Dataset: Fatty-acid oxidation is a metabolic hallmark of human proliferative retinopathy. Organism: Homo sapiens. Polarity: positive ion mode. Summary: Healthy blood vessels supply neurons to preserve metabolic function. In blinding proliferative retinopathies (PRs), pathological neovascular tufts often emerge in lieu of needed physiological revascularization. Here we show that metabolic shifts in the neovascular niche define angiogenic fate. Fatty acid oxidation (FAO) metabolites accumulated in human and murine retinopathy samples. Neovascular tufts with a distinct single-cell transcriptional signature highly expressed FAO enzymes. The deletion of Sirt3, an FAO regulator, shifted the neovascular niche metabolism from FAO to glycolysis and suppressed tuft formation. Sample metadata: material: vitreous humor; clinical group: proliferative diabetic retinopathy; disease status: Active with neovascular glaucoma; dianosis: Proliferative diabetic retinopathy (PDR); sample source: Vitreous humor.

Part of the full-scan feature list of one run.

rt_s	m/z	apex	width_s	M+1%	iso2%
493	151.144	6.3e5	3	-	-
493	149.023	6.1e5	7	-	-
494	90.977	2.0e5	12	-	-
494	242.925	1.2e5	11	-	-
494	266.152	1.0e5	9	-	-
494	226.951	4.7e5	10	-	-
494	125.986	4.1e5	26	5	-
494	158.964	2.1e5	10	-	-
495	114.091	7.0e5	5	-	-
496	124.087	1.6e6	3	-	-
496	141.000	7.5e5	3	-	-
496	74.060	3.4e5	15	-	-
496	230.089	1.2e5	4	-	-
496	217.129	1.0e5	4	-	-
497	290.033	3.2e5	5	-	-
497	442.111	2.4e5	5	16	-
497	306.007	1.4e5	6	-	-
497	274.060	9.4e5	5	9	-
497	186.112	5.0e5	2	-	-
497	342.047	4.1e5	5	11	-
497	127.032	2.6e5	3	-	-
497	541.104	1.3e5	3	-	-
497	224.062	1.2e5	5	-	-
497	231.095	1.2e5	4	-	-
497	208.088	1.1e5	5	-	-
497	358.021	1.0e5	4	-	-
497	164.988	1.0e5	4	-	-
497	420.129	9.7e4	4	-	-
497	253.074	9.6e4	4	-	-
497	266.093	9.3e4	4	-	-
498	274.085	1.2e6	5	11	5
498	83.060	6.3e5	20	6	-
498	497.140	6.2e5	4	19	13
498	479.151	5.2e5	4	20	11
498	503.148	5.0e5	3	18	9
498	203.139	4.3e5	4	8	-
498	525.130	2.8e5	4	21	-
498	231.093	2.6e5	4	-	-
498	710.254	2.4e5	3	33	-
498	459.184	2.1e5	3	21	-
498	519.122	2.0e5	3	16	-
498	282.067	1.7e5	4	-	-
498	732.236	1.1e5	3	-	-
498	495.124	9.9e4	4	-	-
498	229.088	2.0e5	4	15	-
498	228.080	1.7e5	4	-	-
498	246.091	1.4e5	4	-	-
498	184.090	9.4e4	6	-	-
499	132.077	1.4e6	2	-	-
499	258.108	1.0e5	5	-	-
499	186.112	1.2e6	3	10	-
499	141.000	8.0e5	10	6	-
499	217.107	7.6e5	5	-	-
499	114.091	7.0e5	3	-	-
499	118.065	6.8e5	16	-	-
499	170.096	1.2e5	60	-	-
499	171.138	9.1e4	15	-	-
500	136.048	1.4e6	2	-	-
500	104.107	3.3e5	3	-	-
500	361.165	1.4e5	3	-	-
501	114.091	7.1e5	7	-	-
501	149.023	5.7e5	9	-	-
501	383.147	3.6e5	4	16	-
501	405.129	2.8e5	4	-	-
501	214.095	9.8e4	3	-	-
501	176.040	1.8e6	2	-	-
501	171.149	1.7e6	5	-	-
501	312.015	1.7e5	3	-	-
501	244.028	1.1e5	6	-	-
502	152.022	1.0e6	7	-	-
502	137.071	7.4e5	4	-	-
502	155.107	9.8e4	39	-	-
502	136.045	9.5e4	3	-	-
502	286.125	1.6e5	4	-	-
503	329.092	5.9e5	4	6	-
503	192.014	5.0e5	4	-	-
503	460.161	2.8e5	4	9	-
503	482.143	1.8e5	4	-	-
503	345.066	1.5e5	3	-	-
503	177.075	1.4e5	4	-	-
503	678.336	1.3e5	3	-	-
503	323.084	1.2e5	4	-	-
503	289.099	1.2e5	3	-	-
503	397.079	1.0e5	4	-	-
503	569.249	1.0e5	4	-	-
503	700.317	9.2e4	3	-	-
503	438.179	8.3e5	4	18	-
503	416.197	8.3e5	4	14	-
503	125.090	4.2e5	12	-	-
503	115.050	2.1e5	3	-	-
503	547.267	1.8e5	3	-	-
504	248.164	4.4e5	12	16	-
504	155.056	3.6e5	4	-	-
504	137.045	2.0e5	5	-	-
504	341.048	2.0e5	4	-	-
504	132.817	1.0e5	4	-	-
505	184.985	1.7e6	6	-	-
505	159.076	8.5e5	4	-	-
505	176.103	6.0e5	5	5	-
505	105.104	4.0e5	4	-	-
505	198.085	2.4e5	5	-	-
505	255.984	9.5e4	4	-	-
505	220.067	1.4e5	5	-	-
505	152.037	1.2e5	2	-	-
506	144.982	7.1e5	7	-	-
506	217.107	5.9e5	7	-	-
506	88.039	1.1e5	6	-	-
507	160.097	1.0e6	2	-	-
507	141.983	5.5e5	4	-	-
507	140.962	5.4e5	16	-	-
507	240.102	1.7e5	6	-	-
507	247.173	1.2e5	6	-	-
508	139.988	1.6e6	4	-	-
508	140.996	1.1e6	5	-	-
508	276.144	4.5e5	5	19	-
508	216.063	1.2e5	4	-	-
508	198.053	8.9e5	2	9	10
508	226.951	2.2e5	7	-	-
508	240.120	1.2e5	4	-	-
509	130.159	3.0e5	163	-	-
509	198.053	1.3e6	3	6	7
509	182.079	1.0e6	4	6	-
509	181.988	7.0e5	12	-	-
509	90.977	1.8e5	10	-	-
510	143.959	1.7e6	5	-	-
510	306.895	1.9e5	10	-	-
510	175.108	3.3e5	5	-	-
510	98.961	1.1e5	6	-	-
511	142.086	3.3e5	39	-	-
511	214.095	1.1e5	13	-	-
511	144.989	9.9e4	9	-	-
511	173.081	9.3e4	15	-	-
512	161.136	5.5e5	5	-	-
512	111.020	6.1e5	9	-	-
512	188.978	3.4e5	9	-	-
512	276.119	2.9e5	6	16	-
512	228.007	2.0e5	7	-	-
512	182.022	2.0e5	9	-	-
512	187.981	1.0e5	9	-	-
512	238.907	9.5e4	10	-	-
513	142.991	7.5e5	9	-	-
513	112.018	2.6e5	8	-	-
513	181.014	1.7e5	9	-	-
513	127.968	1.1e5	10	-	-
513	141.000	7.6e5	10	-	-
513	161.969	6.3e5	8	-	-
513	149.023	5.9e5	8	-	-
513	125.972	3.5e5	8	-	-
513	114.956	2.8e5	7	-	-
513	99.512	2.5e5	10	-	-
513	163.965	2.4e5	8	-	-
513	115.964	2.0e5	8	-	-
513	110.071	1.6e5	4	-	-
513	147.952	1.4e5	8	-	-
513	220.069	1.3e5	4	-	-
513	180.077	1.2e5	4	-	-
513	156.077	1.2e5	4	-	-
513	98.961	1.1e5	6	-	-
513	152.082	1.1e5	4	-	-
513	117.980	1.0e5	8	-	-
514	226.012	4.7e5	9	8	-
514	131.533	1.1e5	6	-	-
514	116.972	1.8e5	8	-	-
515	171.149	1.6e6	15	-	-
516	128.019	1.4e6	2	-	-
516	104.071	3.7e5	4	-	-
516	266.152	1.1e5	12	-	-
517	141.959	5.4e5	32	-	-
517	83.037	2.1e5	2	-	-
517	138.995	1.2e5	5	-	-
517	113.964	1.0e5	11	-	-
517	162.112	9.5e4	7	-	-
517	118.065	6.4e5	15	-	-
517	257.939	4.0e5	5	9	33
517	73.531	1.1e5	3	-	-
518	95.044	9.9e5	2	-	-
518	298.966	2.8e5	5	-	-
518	84.011	2.5e5	2	-	-
518	303.089	2.3e5	5	-	-
518	275.950	1.1e5	6	-	-
519	146.030	4.2e5	6	-	-
519	250.950	2.4e5	5	-	-
519	307.122	2.1e5	5	-	-
519	255.939	1.6e5	7	-	-
519	273.101	1.4e5	4	-	-
519	166.086	1.1e5	14	-	-
519	225.986	1.1e6	4	5	8
519	100.024	4.2e5	6	-	-
519	114.558	4.1e5	6	-	-
519	200.973	4.0e5	5	22	24
519	281.107	3.5e5	5	21	-
519	170.047	3.2e5	6	-	-
519	218.984	2.9e5	4	25	25
519	83.014	2.7e5	4	-	-
519	182.962	2.0e5	4	-	-
519	323.091	2.0e5	6	-	-
519	424.955	2.0e5	4	-	-
519	425.952	2.0e5	4	45	-
519	293.974	1.8e5	6	-	-
519	281.979	1.6e5	4	33	37
519	165.051	1.5e5	6	-	-
519	237.021	1.2e5	5	-	-
519	382.941	1.2e5	5	22	43
519	94.544	1.2e5	5	-	-
519	296.943	1.0e5	5	-	-
519	395.960	9.3e4	4	-	-
520	243.000	1.8e6	5	11	11
520	94.545	9.4e5	5	-	-
520	224.990	9.2e5	5	8	13
520	94.547	7.4e5	4	-	-
520	309.974	7.3e5	4	-	-
520	83.536	6.5e5	6	-	-
520	337.969	6.2e5	4	31	35
520	286.958	5.9e5	4	31	54
520	268.948	5.7e5	4	-	-
520	206.140	5.1e5	10	12	-
520	73.532	4.5e5	4	-	-
520	311.972	4.3e5	4	20	-
520	423.955	3.7e5	4	-	-
520	193.063	3.3e5	6	9	-
520	268.013	2.9e5	5	25	-
520	240.953	2.9e5	4	-	-
520	270.945	2.8e5	4	25	9
520	255.091	2.6e5	5	-	-
520	314.953	2.6e5	4	34	33
520	378.996	2.3e5	3	38	36
520	151.246	2.1e5	6	-	-
520	269.011	2.1e5	5	-	-
520	269.949	2.0e5	5	-	-
520	165.113	1.8e5	14	-	-
520	327.985	1.7e5	4	-	-
520	245.995	1.4e5	4	-	-
520	150.825	1.4e5	6	-	-
520	382.928	1.1e5	4	-	-
520	140.107	1.1e5	40	-	-
520	95.044	1.2e6	4	-	-
520	164.067	4.5e5	6	19	-
520	141.051	4.3e5	6	18	19
520	268.960	4.0e5	6	22	42
520	355.980	4.0e5	4	26	51
520	83.039	3.2e5	4	-	-
520	310.975	2.9e5	4	-	-
520	400.939	2.5e5	4	-	-
520	110.010	2.3e5	5	-	-
520	224.992	1.5e5	5	-	-
520	401.940	1.2e5	4	-	-
520	258.964	1.2e5	3	-	-
520	296.965	1.1e5	4	-	-
521	83.037	7.3e5	5	-	-
521	291.976	6.2e5	6	28	-
521	91.542	1.9e5	6	-	-
521	277.073	1.5e5	5	-	-
521	402.936	1.1e5	4	-	-
521	155.030	1.1e5	6	-	-
521	332.964	1.1e5	4	-	-
521	74.530	1.1e5	3	-	-
521	214.084	1.1e5	5	-	-
521	144.102	4.5e5	4	9	-
521	262.165	1.4e5	5	-	-
521	95.545	9.0e4	4	-	-
522	83.060	7.2e5	14	-	-
522	124.042	5.0e5	4	-	-
522	262.128	3.2e5	5	-	-
522	163.123	3.2e5	5	15	-
523	114.091	6.8e5	3	-	-
523	166.053	9.9e4	6	-	-
523	125.986	1.7e6	2	-	-
523	146.092	1.3e5	4	-	-
523	173.081	9.4e4	6	-	-
524	130.086	1.7e6	4	6	-
525	149.023	6.0e5	19	-	-
525	81.520	1.5e5	2	-	-
525	266.927	1.4e5	4	-	-
525	307.954	1.0e5	3	-	-
525	239.966	1.3e6	4	10	13
525	114.091	7.2e5	9	-	-
525	217.107	6.3e5	4	-	-
525	280.993	5.7e5	4	10	15
525	257.977	4.4e5	4	17	15
525	216.950	2.7e5	4	17	-
525	198.940	2.6e5	4	12	-
525	214.095	9.4e4	7	-	-
526	129.979	1.4e6	2	-	-
526	122.547	1.1e6	2	-	-
526	111.039	1.1e6	2	-	-
526	167.009	2.5e5	3	-	-
526	369.924	1.7e5	3	-	-
526	167.008	1.2e5	5	-	-
526	346.908	9.2e4	3	-	-
526	81.520	8.8e5	2	-	-
526	266.152	1.9e5	15	-	-
526	328.898	1.5e5	3	-	-
527	185.023	1.5e6	3	6	-
527	144.982	1.2e6	28	-	-
527	91.027	3.9e5	5	-	-
527	323.931	3.1e5	13	-	-
527	389.895	1.3e5	5	-	-
527	300.963	1.3e5	7	-	-
527	88.023	1.1e5	3	-	-
527	170.958	1.0e5	4	-	-
527	214.084	9.0e4	7	-	-
527	71.952	9.0e4	9	-	-
527	282.905	1.2e6	12	-	-
527	218.910	6.4e5	5	-	-
527	88.953	4.5e5	7	-	-
527	250.939	4.2e5	5	-	-
527	330.170	4.0e5	5	37	-
527	168.010	4.0e5	7	-	-
527	412.863	3.4e5	9	-	-
527	112.978	2.9e5	6	-	-
527	604.791	2.8e5	5	-	-
527	339.068	2.4e5	5	-	-
527	403.912	2.4e5	5	-	-
527	515.860	2.4e5	6	-	-
527	204.117	2.4e5	6	-	-
527	209.043	1.6e5	8	-	-
527	316.053	1.6e5	3	-	-
527	162.007	1.5e5	7	-	-
527	92.522	1.5e5	5	-	-
527	154.005	1.5e5	8	-	-
527	380.896	1.5e5	5	-	-
527	230.186	1.4e5	4	-	-
527	82.022	1.1e5	5	-	-
527	167.258	1.0e5	3	-	-
527	316.880	9.1e4	3	-	-
528	362.886	1.5e6	5	6	-
528	81.521	1.2e6	3	-	-
528	474.833	1.1e6	5	10	-
528	70.013	5.6e5	3	-	-
528	126.983	3.7e5	6	-	-
528	102.970	3.2e5	8	-	-
528	492.844	2.1e5	4	-	-
528	348.868	2.0e5	6	-	-
528	271.916	1.7e5	10	-	-
528	298.042	1.6e5	6	-	-
528	277.948	1.5e5	5	-	-
528	175.003	1.3e5	7	-	-
528	204.114	1.2e5	5	-	-
528	100.033	1.1e5	4	-	-
528	91.024	1.0e5	3	-	-
528	230.890	9.5e4	6	-	-
528	478.826	9.0e4	5	-	-
528	122.547	1.8e6	4	-	-
528	185.023	1.7e6	6	5	-
528	99.531	1.3e6	8	-	-
528	259.937	6.4e5	6	-	-
528	102.535	4.1e5	7	-	-
528	300.915	2.9e5	13	-	-
528	123.049	2.2e5	5	-	-
528	147.990	2.2e5	6	-	-
528	236.921	2.1e5	5	-	-
528	111.541	1.7e5	5	-	-
528	188.062	1.5e5	4	-	-
528	128.982	1.3e5	6	-	-
528	104.030	1.3e5	7	-	-
528	102.532	1.2e5	3	-	-
528	176.554	1.2e5	4	-	-
528	366.879	8.9e4	5	-	-
529	171.006	1.2e6	8	-	-
529	152.947	8.2e5	10	-	-
529	79.018	6.4e5	5	-	-
529	145.049	6.2e5	5	-	-
529	226.105	4.0e5	6	10	-
529	426.928	2.2e5	5	-	-
529	133.976	2.1e5	7	-	-
529	139.018	1.5e5	7	-	-
530	70.013	4.9e5	3	-	-
530	193.974	4.2e5	13	-	-
530	205.120	3.9e5	4	6	-
530	394.858	2.9e5	13	-	-
530	242.079	2.9e5	5	-	-
530	212.074	2.3e5	62	-	-
530	203.793	1.2e5	4	-	-
530	176.128	1.2e5	7	-	-
530	542.821	9.8e4	9	-	-
530	734.748	9.2e4	6	-	-
530	97.991	3.8e5	7	-	-
530	94.065	3.3e5	5	-	-
530	167.031	1.7e5	3	-	-
530	160.133	1.5e5	4	-	-
530	430.873	1.1e5	3	-	-
530	524.816	9.0e4	6	-	-
531	217.107	5.9e5	5	-	-
531	167.017	2.6e5	6	-	-
531	129.052	1.7e5	17	-	-
531	173.078	1.0e5	7	-	-
531	194.115	9.8e4	15	-	-
532	262.165	1.0e6	4	14	-
532	118.086	5.4e5	3	-	-
532	157.084	1.2e5	18	-	-
533	250.178	2.3e5	30	-	-
534	130.050	9.1e4	26	-	-
535	73.065	1.6e5	27	-	-
535	125.990	1.1e5	5	-	-
535	79.021	1.7e5	23	-	-
536	141.000	8.0e5	14	-	-
536	118.065	6.6e5	20	-	-
536	217.107	6.6e5	4	-	-
537	81.521	1.7e5	4	-	-
537	176.011	9.0e4	5	-	-
